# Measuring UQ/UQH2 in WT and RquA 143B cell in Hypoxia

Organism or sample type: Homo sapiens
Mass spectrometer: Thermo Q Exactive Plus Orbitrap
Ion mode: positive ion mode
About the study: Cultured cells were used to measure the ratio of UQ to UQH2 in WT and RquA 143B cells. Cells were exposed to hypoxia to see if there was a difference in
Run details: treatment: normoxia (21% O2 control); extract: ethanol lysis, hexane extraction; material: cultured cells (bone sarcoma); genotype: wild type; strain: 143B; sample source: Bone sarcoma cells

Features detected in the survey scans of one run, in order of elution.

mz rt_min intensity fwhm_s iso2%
856.572 5.50 6.9e4 1 -
663.682 5.50 1.1e5 8 -
893.708 5.50 4.4e4 1 -
750.542 5.52 5.3e4 15 -
737.565 5.52 4.6e4 1 -
643.668 5.52 4.5e4 1 -
823.520 5.52 5.5e4 15 -
915.679 5.52 4.4e4 5 -
893.691 5.54 6.1e4 2 -
921.742 5.55 8.1e4 12 -
925.731 5.55 4.7e4 2 -
822.515 5.55 1.2e5 14 -
894.709 5.55 7.3e4 6 -
621.633 5.55 4.5e4 18 -
686.673 5.55 4.2e4 4 -
885.668 5.55 4.4e4 3 -
643.650 5.56 4.2e4 2 -
922.755 5.56 5.2e4 9 -
786.724 5.56 4.1e4 13 -
920.760 5.56 6.7e4 5 -
858.602 5.56 5.3e4 18 -
771.603 5.57 9.6e4 56 -
824.744 5.57 6.1e4 4 -
647.644 5.57 4.4e4 7 -
915.681 5.57 9.5e4 4 -
899.730 5.57 7.3e4 3 -
737.558 5.58 4.9e4 21 -
739.553 5.58 4.2e4 4 -
642.659 5.58 1.3e5 107 -
772.528 5.58 8.7e4 3 -
920.751 5.58 5.9e4 2 -
926.751 5.58 4.7e4 2 -
822.538 5.58 1.1e5 4 -
894.733 5.58 8.3e4 3 -
941.700 5.58 8.0e4 6 -
916.674 5.58 6.2e4 3 -
889.680 5.58 5.4e4 6 -
659.652 5.58 5.3e4 6 -
840.534 5.59 7.2e4 24 -
813.671 5.59 6.4e4 3 -
857.586 5.59 4.8e4 9 -
622.642 5.59 5.5e4 11 -
666.671 5.60 4.3e4 5 -
618.630 5.60 1.0e5 4 -
646.637 5.60 6.9e4 17 -
724.519 5.60 5.4e4 15 -
798.727 5.60 5.2e4 5 -
842.603 5.60 4.5e4 12 -
712.523 5.60 4.3e4 21 -
862.643 5.60 4.2e4 2 -
776.745 5.61 4.2e4 3 -
925.772 5.61 8.2e4 7 -
603.521 5.63 1.3e5 24 -
896.730 5.63 1.2e5 14 -
941.711 5.63 6.9e4 5 -
915.732 5.63 6.9e4 6 -
771.506 5.63 6.6e4 21 -
926.770 5.63 5.6e4 1 -
801.544 5.63 5.2e4 28 -
683.416 5.63 4.2e4 11 -
917.695 5.64 1.2e5 7 -
840.523 5.64 6.9e4 8 -
926.784 5.64 5.3e4 3 -
702.666 5.64 4.1e4 3 -
901.769 5.64 4.5e4 1 -
770.511 5.64 1.5e5 52 -
606.540 5.65 7.3e4 4 -
823.522 5.65 5.8e4 11 -
899.765 5.67 1.4e5 8 31
730.535 5.67 8.0e4 8 -
879.739 5.67 5.6e4 9 -
922.738 5.67 4.5e4 4 -
923.750 5.67 5.8e4 5 -
892.696 5.67 4.4e4 6 -
813.635 5.67 1.3e5 7 -
618.631 5.67 8.8e4 13 -
839.650 5.67 4.6e4 8 -
891.679 5.68 8.4e4 8 -
890.694 5.69 5.6e4 3 -
750.534 5.69 5.0e4 2 -
894.817 5.69 5.1e4 6 -
638.651 5.70 5.5e4 6 -
874.781 5.70 6.1e4 17 -
617.639 5.71 7.2e4 2 -
873.753 5.71 5.4e4 12 -
618.636 5.71 8.4e4 1 -
805.586 5.71 5.0e4 1 -
606.556 5.71 7.1e4 3 -
743.558 5.71 5.0e4 3 -
890.508 5.71 4.1e4 11 -
780.154 5.72 1.4e5 5 -
941.703 5.72 4.2e4 1 -
765.183 5.72 4.2e4 4 -
889.698 5.72 4.1e4 5 -
709.550 5.73 1.2e5 5 16
813.630 5.73 1.0e5 1 -
782.169 5.73 6.1e4 4 -
779.151 5.74 1.8e5 4 -
781.152 5.74 1.2e5 4 -
764.208 5.74 7.2e4 5 -
925.779 5.74 5.0e4 8 -
725.535 5.74 4.7e4 9 -
691.544 5.74 6.9e4 75 -
797.589 5.76 1.4e5 25 -
910.542 5.76 5.0e4 4 -
858.582 5.76 4.7e4 2 -
893.559 5.76 1.2e5 1 -
891.689 5.76 7.0e4 2 -
927.736 5.76 4.4e4 2 -
941.714 5.76 4.1e4 3 -
893.551 5.77 7.8e4 3 -
918.685 5.77 6.1e4 4 -
896.743 5.78 8.9e4 5 -
891.681 5.78 8.7e4 5 -
813.689 5.78 7.5e4 4 -
924.766 5.78 4.7e4 6 -
841.550 5.78 4.4e4 2 -
927.746 5.78 4.1e4 5 -
813.669 5.79 6.8e4 3 -
870.742 5.79 5.1e4 14 -
945.710 5.79 4.1e4 1 -
606.541 5.79 9.3e4 12 -
730.548 5.79 8.0e4 12 -
842.587 5.80 4.6e4 1 -
678.503 5.80 4.3e4 10 -
841.566 5.81 5.8e4 3 -
858.605 5.81 5.4e4 1 -
874.781 5.81 4.7e4 6 -
732.816 5.81 4.4e4 8 -
602.593 5.81 1.5e5 63 -
823.523 5.81 6.2e4 2 -
842.594 5.81 5.8e4 1 -
743.563 5.81 5.2e4 16 -
879.736 5.81 4.8e4 8 -
840.565 5.82 1.0e5 4 -
749.588 5.84 8.0e4 92 -
618.643 5.85 7.9e4 1 -
713.547 5.85 4.6e4 6 -
879.729 5.85 4.4e4 1 -
889.691 5.85 4.5e4 11 -
822.516 5.86 1.1e5 2 -
603.528 5.86 1.0e5 6 -
618.635 5.86 9.0e4 3 -
864.514 5.86 5.9e4 64 -
683.415 5.86 4.6e4 36 -
841.549 5.86 4.2e4 2 -
739.557 5.86 4.4e4 16 -
858.606 5.87 5.0e4 4 -
879.744 5.87 4.7e4 1 -
889.700 5.87 5.0e4 2 -
646.632 5.87 4.0e4 1 -
709.524 5.88 4.8e4 21 -
605.548 5.88 1.4e5 48 -
723.513 5.88 1.3e5 60 -
813.670 5.88 7.1e4 5 -
857.585 5.88 4.9e4 3 -
661.426 5.88 4.3e4 21 -
797.603 5.88 1.4e5 2 -
773.578 5.89 6.7e4 25 -
805.591 5.89 6.3e4 27 -
840.549 5.90 7.6e4 2 -
842.606 5.91 4.3e4 2 -
969.733 5.91 1.2e5 5 37
608.574 5.91 1.1e5 92 -
866.532 5.91 1.0e5 75 -
795.595 5.91 9.9e4 72 -
774.607 5.91 9.8e4 49 -
776.559 5.91 9.8e4 87 -
826.566 5.91 9.5e4 63 -
606.557 5.91 8.3e4 5 -
618.631 5.91 7.8e4 2 -
617.631 5.91 7.5e4 3 -
948.800 5.91 7.3e4 5 -
851.549 5.91 6.7e4 8 -
750.538 5.91 5.5e4 21 -
879.730 5.91 4.7e4 3 -
737.558 5.91 4.5e4 24 -
841.534 5.91 4.5e4 4 -
920.705 5.91 4.2e4 2 -
646.632 5.91 4.2e4 3 -
865.519 5.91 4.2e4 24 -
874.551 5.91 4.1e4 1 -
954.761 5.91 4.0e4 6 -
730.546 5.91 8.1e4 37 -
892.548 5.91 5.8e4 37 -
857.592 5.91 5.4e4 28 -
838.488 5.91 5.1e4 73 -
638.636 5.91 5.1e4 8 -
801.538 5.91 5.1e4 9 -
617.640 5.92 7.8e4 1 -
609.581 5.92 5.9e4 80 -
918.687 5.92 4.7e4 5 -
923.780 5.92 1.2e5 7 33
927.742 5.92 1.1e5 5 -
953.762 5.92 6.0e4 5 -
743.563 5.92 5.3e4 23 -
846.530 5.92 4.8e4 11 -
636.669 5.92 4.2e4 3 -
815.564 5.93 6.4e4 20 -
949.803 5.93 5.2e4 5 -
